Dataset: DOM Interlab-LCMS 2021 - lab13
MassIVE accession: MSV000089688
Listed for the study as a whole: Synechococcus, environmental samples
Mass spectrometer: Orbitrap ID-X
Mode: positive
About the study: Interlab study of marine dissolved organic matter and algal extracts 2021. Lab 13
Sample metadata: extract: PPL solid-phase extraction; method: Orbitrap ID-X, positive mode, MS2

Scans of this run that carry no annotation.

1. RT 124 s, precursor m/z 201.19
strong (>30%): 132.11 116.09
medium (5-30%): 160.13 123.20 114.08 81.15 151.23 150.13 95.18 201.30 201.35 156.13 178.13 178.16 119.20 133.09 142.10 55.11 115.06 137.23 105.17 93.16

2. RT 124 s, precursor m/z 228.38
strong (>30%): 228.39 228.33
medium (5-30%): 112.22 152.29 228.35 228.46 120.09 228.31 228.36 164.10 126.14 210.36 182.33
weak (<5%): 168.27 164.13 55.99 128.20 110.21 114.20 83.13 86.18 114.08

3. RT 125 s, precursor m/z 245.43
strong (>30%): 114.20 245.43 228.39
medium (5-30%): 132.23 245.41 69.14 227.40 96.18 245.37 79.13 97.16 195.18
weak (<5%): 173.54 115.09 245.34 177.15 110.17 142.19 95.18

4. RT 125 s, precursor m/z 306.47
strong (>30%): 306.47 306.51
medium (5-30%): 306.44 274.41 96.18 289.40
weak (<5%): 137.20 245.37 173.54 228.36 256.39 263.40 171.31 185.26 306.40 288.44 111.96 67.04 110.93

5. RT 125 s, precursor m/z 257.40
strong (>30%): 257.40
medium (5-30%): 257.42 257.35 173.55 81.15 207.22 257.38
weak (<5%): 130.22 116.19 137.20 94.16 257.37 95.18 239.38 69.14 140.21 133.23 85.11 240.04

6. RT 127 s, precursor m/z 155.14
strong (>30%): 114.08 73.01 91.04 132.11
medium (5-30%): 114.20 109.07 155.22 95.14 155.21 81.15 109.17 67.12 155.14 155.31 127.20 73.15 109.21 55.07
weak (<5%): 85.15 97.12 137.16 55.11

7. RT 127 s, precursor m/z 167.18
strong (>30%): 85.04
medium (5-30%): 103.07 107.19 167.27 57.02 121.10 79.13 57.09 149.24 167.24 93.16 109.17 144.14
weak (<5%): 75.12 139.21 149.17 121.22 125.19 91.14 55.07 126.11 55.11

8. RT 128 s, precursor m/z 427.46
strong (>30%): 427.46 269.38
medium (5-30%): 271.40 299.42 129.18
weak (<5%): 270.38 285.39 111.15 427.60 101.16 85.19 147.21 71.16 213.30 300.43 241.36 173.55 212.27 412.42 197.25

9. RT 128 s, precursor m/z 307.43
strong (>30%): 307.43 307.47
medium (5-30%): 289.40 307.51 275.42 245.37 214.32 263.40 116.19 289.44 96.18 173.54
weak (<5%): 261.38 247.35 307.39 97.18 85.11 221.12 109.14 139.18 109.09

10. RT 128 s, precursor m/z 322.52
strong (>30%): 322.52
medium (5-30%): 322.48
weak (<5%): 305.42 322.45 192.37 322.47 123.23 277.39 304.49 305.45 173.54 122.22 111.15 290.45 259.36 322.41 85.11 97.12 291.73 167.10 136.17 181.13

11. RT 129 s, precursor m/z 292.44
strong (>30%): 292.44 292.48
medium (5-30%): 292.41 274.41
weak (<5%): 96.18 251.29 292.52 274.38 275.41 233.31 173.54 246.39 275.37 111.15 247.39 214.30 232.36 146.84 146.85 275.34 261.26 183.84

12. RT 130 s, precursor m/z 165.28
strong (>30%): 59.11 165.22
medium (5-30%): 103.18 165.29 89.15 137.23 143.18 119.20 67.12 165.27 165.25 91.14
weak (<5%): 95.14 105.17 93.16 109.21 165.27 97.12 55.07 125.15

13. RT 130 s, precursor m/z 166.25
strong (>30%): 166.25 148.22 166.32
medium (5-30%): 166.29 143.11 138.23 122.18 133.18 120.20 166.22 59.11 148.26
weak (<5%): 85.04 166.21 60.11 138.19 166.27 79.13 121.18 99.98 55.07 102.12

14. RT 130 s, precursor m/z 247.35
strong (>30%): 247.35 229.32 247.34 201.29 157.22
medium (5-30%): 247.39 174.25 247.43 201.30 155.24 185.24 183.26 143.19 129.20 141.21 173.27 165.23
weak (<5%): 225.15 55.07 229.29 147.19 247.30

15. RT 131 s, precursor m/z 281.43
strong (>30%): 281.43
medium (5-30%): 263.40 245.37 281.47 281.39 193.32 219.37 207.32 173.54 264.38 237.36
weak (<5%): 194.12 217.35 179.29 194.31 263.36 124.20 281.34 85.04 69.10

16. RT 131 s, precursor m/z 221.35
strong (>30%): 221.35
medium (5-30%): 203.32 175.30 221.31 146.23 163.25 164.26
weak (<5%): 112.08 188.28 221.39 221.38 221.37 119.20 140.10 173.54 161.26 203.28 160.26 116.12 158.13 146.85 134.01

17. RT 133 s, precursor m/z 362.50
strong (>30%): 362.55 232.31 362.52
medium (5-30%): 250.33 173.54 313.45 195.26 362.59 135.18 362.50 345.49 264.42 345.51 194.27 331.48 327.43
weak (<5%): 309.40 92.12 92.89 139.18 112.87

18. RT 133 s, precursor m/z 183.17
strong (>30%): 114.08 132.11
medium (5-30%): 73.01 160.13 142.10 57.00 91.04 123.20 119.09 155.14 95.18 183.29
weak (<5%): 183.28 81.15 109.17 151.22 137.23 142.12 183.17 95.14 165.25 119.06

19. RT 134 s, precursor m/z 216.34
strong (>30%): 98.16 216.34 140.21 156.26 113.17
medium (5-30%): 124.20 125.18 142.23 166.25 184.28 172.27 70.13 85.15 100.18 55.11 97.16 81.11 152.09
weak (<5%): 134.06 175.15

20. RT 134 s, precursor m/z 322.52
strong (>30%): 322.52
medium (5-30%): 322.48 322.45 305.42
weak (<5%): 322.46 123.23 173.54 71.12 304.49 277.39 305.45 192.37 195.26 85.11 281.43 124.20 189.28 127.16

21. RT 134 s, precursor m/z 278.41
strong (>30%): 278.45 278.41
medium (5-30%): 278.49 219.27 126.22 278.38 166.25 260.39 173.54
weak (<5%): 214.13 201.25 204.30 261.38 237.36 247.34 126.18 233.36 246.38 234.38 149.17 173.12 214.19

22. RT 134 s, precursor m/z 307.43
strong (>30%): 307.43 307.47 258.37
medium (5-30%): 289.40 307.51 278.41 138.19 245.37 96.18 275.42 218.33 263.40 289.44 116.19 126.18 230.34
weak (<5%): 85.11 146.85 146.86 122.00

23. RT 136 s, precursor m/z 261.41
strong (>30%): 261.41 95.18 261.38
medium (5-30%): 72.15 61.07 84.13 118.20 243.35 144.21 229.32 119.20 71.12 75.10 67.12 93.16
weak (<5%): 81.15 244.36 159.27 87.11 105.14 129.16 81.11

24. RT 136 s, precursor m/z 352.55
strong (>30%): 160.26 352.53 352.56
medium (5-30%): 320.49 335.46 88.16 352.54 352.49 174.29 142.23 173.55 85.11 74.13 352.51 83.13 307.43 118.20
weak (<5%): 243.31 61.07

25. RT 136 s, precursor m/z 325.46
strong (>30%): 325.50 325.46 165.22 307.43
medium (5-30%): 182.26 136.21 93.13 308.42 84.13 325.54 290.39 279.41 173.54 266.37 325.43 234.34 192.33 123.17 75.10 146.85 308.38 146.86

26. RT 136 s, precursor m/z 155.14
strong (>30%): 114.08 73.01 91.04 132.10
medium (5-30%): 114.20 109.07 95.14 155.22 137.20 67.12 155.31 155.18 81.15 155.14 73.15 109.17 127.20 55.11
weak (<5%): 95.11 71.12 55.07 109.21

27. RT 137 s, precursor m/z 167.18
strong (>30%): 85.04
medium (5-30%): 103.07 167.24 107.19 57.02 121.10 79.13 167.27 57.09 93.16 109.17 149.17 167.25 149.24 167.26
weak (<5%): 139.21 121.22 105.17 144.14 126.11 81.15 55.07

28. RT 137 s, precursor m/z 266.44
strong (>30%): 266.44
medium (5-30%): 266.40 198.31 266.37 266.47
weak (<5%): 248.37 234.34 207.32 248.34 249.37 111.15 180.32 248.41 124.20 206.32 226.24 180.28 127.16 203.20 234.27 149.14 172.18

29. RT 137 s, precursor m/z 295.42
strong (>30%): 295.42 295.46 277.39
medium (5-30%): 263.36 295.38 278.38 295.50 139.18 250.35 217.31 235.34 236.32 249.37 59.11 221.35 233.36 277.43 146.84
weak (<5%): 146.85 146.86 127.16

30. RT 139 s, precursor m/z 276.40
strong (>30%): 85.11 276.43 276.40
medium (5-30%): 115.14 217.27 276.47 212.15 60.14
weak (<5%): 194.12 258.40 189.11 87.11 144.24 173.54 254.13 217.31

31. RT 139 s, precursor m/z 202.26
strong (>30%): 202.26 111.17
medium (5-30%): 95.15 125.18 202.31 84.13 98.16 97.16 142.23 96.18 124.20 202.29 54.09 128.20 126.18 166.25
weak (<5%): 69.10 159.18 85.11

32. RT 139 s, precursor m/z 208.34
strong (>30%): 167.25 191.31 85.04
medium (5-30%): 149.24 93.16 103.07 195.27 176.27 57.09 162.24 107.19 148.26 86.05 126.11 59.11 144.14 121.22 127.10 121.10
weak (<5%): 121.18 91.14 191.27

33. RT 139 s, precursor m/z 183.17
strong (>30%): 114.08 132.10
medium (5-30%): 183.30 73.01 160.13 127.18 183.20 57.00 91.04 142.10 123.20 119.09 87.11 81.15 155.14 95.18 93.16
weak (<5%): 85.11 95.14 173.54 183.29 101.14

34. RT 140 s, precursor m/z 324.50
strong (>30%): 324.50
medium (5-30%): 324.54 192.33 324.47 307.43 165.22 115.19 182.26 136.21 173.54
weak (<5%): 306.47 59.11 308.42 306.40 265.38 279.41 85.11 148.00 78.92

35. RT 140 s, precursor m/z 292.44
strong (>30%): 292.44 292.41 292.48
medium (5-30%): 246.36 274.38 264.38 206.28 274.41
weak (<5%): 233.31 216.35 251.29 260.38 85.11 162.25 275.37 173.55 246.39 292.52

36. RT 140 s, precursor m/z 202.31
strong (>30%): 202.26 111.17
medium (5-30%): 95.15 97.16 125.18 142.23 98.16 202.31 128.20 54.09 84.13 124.20 86.15 166.25 126.18 96.18
weak (<5%): 69.10 132.10 85.04 159.18 85.11

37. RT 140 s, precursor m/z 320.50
strong (>30%): 320.50 320.47
medium (5-30%): 320.54 303.43 320.40 302.44 206.25
weak (<5%): 320.43 173.54 302.47 302.42 124.20 169.22 85.11 234.34 261.38 140.21 179.21 303.40 127.63 89.15 146.86

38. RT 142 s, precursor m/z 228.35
strong (>30%): 168.27 228.35 122.22 228.41
medium (5-30%): 80.13 126.18 150.24 88.13 95.18 228.39 228.33 228.46 81.15 96.18 210.38 182.30 120.09
weak (<5%): 182.13 115.09 164.10 126.14 119.09

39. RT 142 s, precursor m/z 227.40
strong (>30%): 227.40 96.18
medium (5-30%): 114.20 209.37 69.14 113.22 79.13
weak (<5%): 168.27 122.22 97.16 126.18 115.19 95.18 227.36 85.04 173.54 107.19 164.10 120.09 115.09 126.14 55.07

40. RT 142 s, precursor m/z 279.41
strong (>30%): 279.37 279.41 219.27
medium (5-30%): 149.17 261.38 279.45 201.25 216.13
weak (<5%): 233.36 247.35 262.37 172.09 243.35 87.13 57.13 238.34 69.10 173.54 218.33 229.32 119.13 219.29

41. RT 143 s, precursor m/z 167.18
strong (>30%): 85.04
medium (5-30%): 103.07 121.10 167.24 107.19 57.02 79.13 93.16 109.17 167.25 149.24 167.27 57.09 149.17
weak (<5%): 139.21 167.26 125.18 126.11 144.14 75.12 121.22 167.28

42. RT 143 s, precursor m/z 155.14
strong (>30%): 114.08 73.01 91.04
medium (5-30%): 132.11 114.20 155.31 95.14 81.15 109.17 109.07 67.12 155.22 155.21 127.20 73.15 109.21
weak (<5%): 55.07 55.11 95.18 79.13 155.19 71.12

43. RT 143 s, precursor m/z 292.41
strong (>30%): 292.44 292.41 292.48
medium (5-30%): 264.38 274.38 251.29 182.26 206.28 246.36 274.41
weak (<5%): 124.20 124.16 260.38 173.54 155.22 216.35 122.18 138.19 123.17 131.15 197.24

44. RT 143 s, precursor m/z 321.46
strong (>30%): 321.46 321.50
medium (5-30%): 303.43 321.43 275.41 289.43 215.32 243.35 173.54 289.40
weak (<5%): 138.19 321.53 321.54 126.18 249.33 261.38 169.22 146.85 145.12 152.13 169.16 127.17

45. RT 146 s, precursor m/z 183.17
strong (>30%): 183.30 114.08 127.18 87.11 132.11
medium (5-30%): 81.15 73.01 93.16 101.14 160.13 57.00 183.20 123.20 142.10 91.04 95.18 67.12 119.09
weak (<5%): 79.13 155.14 95.14 107.19

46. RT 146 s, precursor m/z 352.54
strong (>30%): 160.26 352.53
medium (5-30%): 320.49 352.56 352.55 174.29 88.16 335.46 173.54 352.49 74.13 85.11 352.45 98.16 142.23
weak (<5%): 161.26 335.49 127.17

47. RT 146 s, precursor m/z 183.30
strong (>30%): 183.30 127.18 114.08 87.11 132.11
medium (5-30%): 81.15 93.16 101.14 73.01 160.13 57.00 95.18 123.20 142.10 91.04 67.12
weak (<5%): 183.20 119.09 79.13 69.14 155.14 113.15

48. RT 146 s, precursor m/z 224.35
strong (>30%): 114.08 142.10 224.35
medium (5-30%): 224.39 93.16 160.13 165.22 132.11 121.18 98.07 79.13 57.00 224.31 91.14 58.12 73.01 91.04
weak (<5%): 60.14 119.17 206.29 138.10 178.13

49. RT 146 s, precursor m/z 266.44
strong (>30%): 266.44 266.40
medium (5-30%): 266.48 266.37 249.37 167.25 207.32
weak (<5%): 248.37 231.34 124.20 111.15 192.33 248.34 206.32 136.21 83.13 200.17 146.85 182.15

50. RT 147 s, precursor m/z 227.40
strong (>30%): 227.40
medium (5-30%): 96.18 114.20 209.37 69.14 113.22
weak (<5%): 79.13 97.16 115.19

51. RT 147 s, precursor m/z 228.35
strong (>30%): 228.41
medium (5-30%): 210.38 168.27 96.18 97.18 228.35 114.20 115.21 122.22 69.14
weak (<5%): 80.13 150.24 113.22 126.18 114.22 70.14 164.10 120.09 126.14 115.09

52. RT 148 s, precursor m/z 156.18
strong (>30%): 156.18
medium (5-30%): 130.13 84.16 156.22 156.26 86.18
weak (<5%): 156.24 73.01 156.27 138.23 56.11 91.04 69.14 156.29 96.14 82.15 114.08 133.11 146.85 70.13 110.21 114.09

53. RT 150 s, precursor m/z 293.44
strong (>30%): 187.25 97.12 127.16 219.30
medium (5-30%): 247.33 99.14 169.22 69.10 109.14 251.19 81.11 71.12 141.19 246.34 129.18 264.37 139.18
weak (<5%): 278.41 103.14 279.41 173.54 233.16

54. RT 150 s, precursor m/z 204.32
strong (>30%): 126.22 204.34 154.24 204.33 70.13
medium (5-30%): 169.25 141.23 88.16 129.22 109.17 204.30 111.18 81.15 187.28 137.20 97.16 85.11
weak (<5%): 55.07 115.15 144.97 59.98 151.90

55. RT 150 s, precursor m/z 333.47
strong (>30%): 333.47 301.42
medium (5-30%): 333.51 315.45 302.42 293.44 255.37 333.44 227.34 242.34
weak (<5%): 273.39 287.42 213.31 150.21 251.13 283.39 136.21 146.85 299.37 146.85 225.12 121.90

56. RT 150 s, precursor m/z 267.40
strong (>30%): 267.40 249.37
medium (5-30%): 203.22 231.34 267.44 136.21 179.26 267.44 205.34 203.32 173.54 221.25 95.18 221.35 250.36 222.33 207.32 207.31
weak (<5%): 159.19 185.20 109.14

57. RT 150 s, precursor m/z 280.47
strong (>30%): 280.47 280.43
medium (5-30%): 280.40 280.37 136.20 280.41 220.28 280.50 263.36 216.13 162.20 164.31 263.40 262.37 262.40 172.09 217.17 220.35 173.54
weak (<5%): 194.31 194.12 206.29

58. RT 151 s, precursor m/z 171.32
strong (>30%): 171.32 72.12 89.16 55.11 83.17
medium (5-30%): 97.10 149.12 111.15 107.19 93.16 153.24 148.16 111.19 120.14 83.13 57.09 129.20 95.14 125.22 79.13 108.06 73.10

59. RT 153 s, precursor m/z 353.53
strong (>30%): 353.53 325.51
medium (5-30%): 212.31 307.48 184.29 167.25 335.50
weak (<5%): 353.48 326.51 290.44 308.47 195.27 296.45 240.34 173.54 267.18 335.46 249.15

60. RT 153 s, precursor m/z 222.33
strong (>30%): 176.28 204.30 222.33 147.21
medium (5-30%): 161.24 222.41 222.37 112.08 189.27 148.22 178.30
weak (<5%): 119.17 91.14 160.23 58.12 135.18 140.10 173.54 204.34 163.20

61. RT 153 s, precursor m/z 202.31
strong (>30%): 128.20 83.13 111.15 110.17
medium (5-30%): 55.11 202.29 202.31 86.15 170.25 84.13 59.11 142.23 82.15 202.32 167.27 72.12 85.04 146.85
weak (<5%): 146.86 146.84

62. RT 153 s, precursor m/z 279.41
strong (>30%): 279.37 279.41 219.27
medium (5-30%): 149.17 247.35 279.45 261.38 201.25
weak (<5%): 216.13 172.09 262.37 188.28 233.36 220.28 235.38 219.33 120.20 261.35 107.19 69.10 217.35 57.13

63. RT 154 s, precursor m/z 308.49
strong (>30%): 308.49
medium (5-30%): 308.45 308.53 291.42 308.42
weak (<5%): 173.55 291.39 59.11 308.44 137.20 249.37 81.15 308.55 221.12 164.31 290.46 267.40 308.37 229.09 135.18 213.79 75.98
